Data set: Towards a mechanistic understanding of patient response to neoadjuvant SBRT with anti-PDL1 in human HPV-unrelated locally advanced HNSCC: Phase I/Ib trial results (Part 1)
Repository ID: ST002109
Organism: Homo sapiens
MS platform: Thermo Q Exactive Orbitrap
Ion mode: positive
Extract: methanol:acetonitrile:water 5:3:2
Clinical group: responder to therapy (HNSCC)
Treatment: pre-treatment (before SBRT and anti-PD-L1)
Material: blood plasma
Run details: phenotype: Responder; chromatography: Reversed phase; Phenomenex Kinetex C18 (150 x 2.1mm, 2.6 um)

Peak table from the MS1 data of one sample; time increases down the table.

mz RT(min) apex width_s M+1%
190.086 1.92 1.3e5 2 -
134.060 1.92 1.2e5 2 -
478.329 1.92 9.1e4 5 -
116.053 1.92 8.2e4 9 -
171.138 1.92 7.3e4 9 -
213.148 1.92 4.5e4 6 -
298.165 1.93 2.8e5 3 -
376.096 1.93 2.2e5 2 -
482.360 1.93 1.8e5 6 38
83.082 1.93 1.7e5 2 -
226.216 1.93 1.2e5 4 -
508.340 1.93 1.1e5 6 -
328.248 1.93 8.7e4 2 -
787.663 1.93 8.0e4 8 -
200.164 1.93 7.9e4 3 -
446.120 1.93 7.3e4 9 -
731.540 1.93 6.7e4 7 -
124.076 1.93 6.5e4 2 -
144.138 1.93 5.9e4 9 -
261.164 1.93 5.1e4 2 -
811.668 1.93 2.4e5 9 58
115.055 1.93 1.6e5 4 -
731.605 1.93 1.3e5 8 -
82.639 1.93 1.2e5 6 -
799.667 1.93 6.8e4 4 -
91.055 1.93 5.1e4 4 -
170.096 1.94 8.6e4 3 -
207.174 1.94 4.6e4 3 -
225.185 1.94 6.2e4 4 -
707.540 1.94 5.7e4 6 -
106.079 1.94 5.7e4 2 -
391.284 1.94 5.0e4 3 -
520.139 1.94 3.7e4 4 -
676.546 1.95 2.6e5 7 -
789.616 1.95 1.8e5 10 26
812.615 1.95 1.7e5 10 57
121.101 1.95 1.2e5 5 -
534.295 1.95 1.1e5 5 -
483.342 1.95 1.0e5 3 -
85.068 1.95 9.4e4 3 -
150.128 1.95 9.0e4 6 -
476.277 1.95 8.9e4 3 -
538.342 1.95 8.9e4 2 -
343.266 1.95 8.8e4 7 -
264.170 1.95 8.5e4 1 -
398.181 1.95 8.0e4 3 -
474.233 1.95 7.1e4 3 -
769.555 1.95 7.0e4 9 -
545.212 1.95 6.6e4 3 -
646.414 1.95 6.2e4 3 -
235.133 1.95 5.6e4 4 -
815.692 1.95 5.5e4 4 -
179.143 1.95 5.0e4 3 -
95.086 1.95 4.8e4 4 -
796.619 1.95 4.6e4 4 -
430.295 1.95 4.5e4 1 -
583.207 1.95 4.4e4 4 -
99.081 1.95 4.3e4 7 -
205.086 1.95 3.7e4 6 -
510.355 1.95 2.8e5 7 25
813.683 1.95 2.6e5 7 -
785.652 1.95 2.4e5 7 -
257.226 1.95 1.9e5 2 -
125.000 1.95 1.4e5 5 -
255.206 1.95 1.2e5 3 -
140.011 1.95 1.1e5 7 -
543.327 1.95 1.0e5 5 -
757.621 1.95 1.0e5 3 -
249.185 1.95 6.9e4 4 -
732.606 1.95 6.6e4 6 -
209.117 1.95 4.8e4 4 -
343.286 1.96 1.1e5 7 -
123.117 1.96 7.6e4 9 -
788.544 1.96 7.0e4 9 -
251.128 1.96 6.7e4 2 -
766.572 1.96 6.5e4 4 -
153.127 1.96 5.7e4 6 -
151.075 1.96 5.1e4 4 -
89.069 1.96 4.7e4 9 -
255.159 1.96 4.4e4 3 -
199.133 1.96 4.2e4 3 -
230.248 1.96 1.6e5 2 -
197.153 1.96 6.4e4 5 -
800.577 1.96 4.5e4 3 -
118.032 1.96 4.0e4 9 -
87.081 1.96 3.0e4 2 -
181.086 1.97 2.6e5 2 -
759.636 1.97 1.8e5 7 -
240.232 1.97 1.6e5 3 -
146.980 1.97 1.6e5 14 -
161.132 1.97 1.5e5 3 -
790.558 1.97 1.5e5 8 55
105.043 1.97 1.5e5 11 -
730.537 1.97 1.4e5 8 -
151.112 1.97 1.4e5 4 -
342.263 1.97 1.3e5 2 -
706.537 1.97 1.3e5 7 -
171.076 1.97 1.3e5 11 -
814.686 1.97 1.2e5 6 -
95.061 1.97 1.1e5 11 -
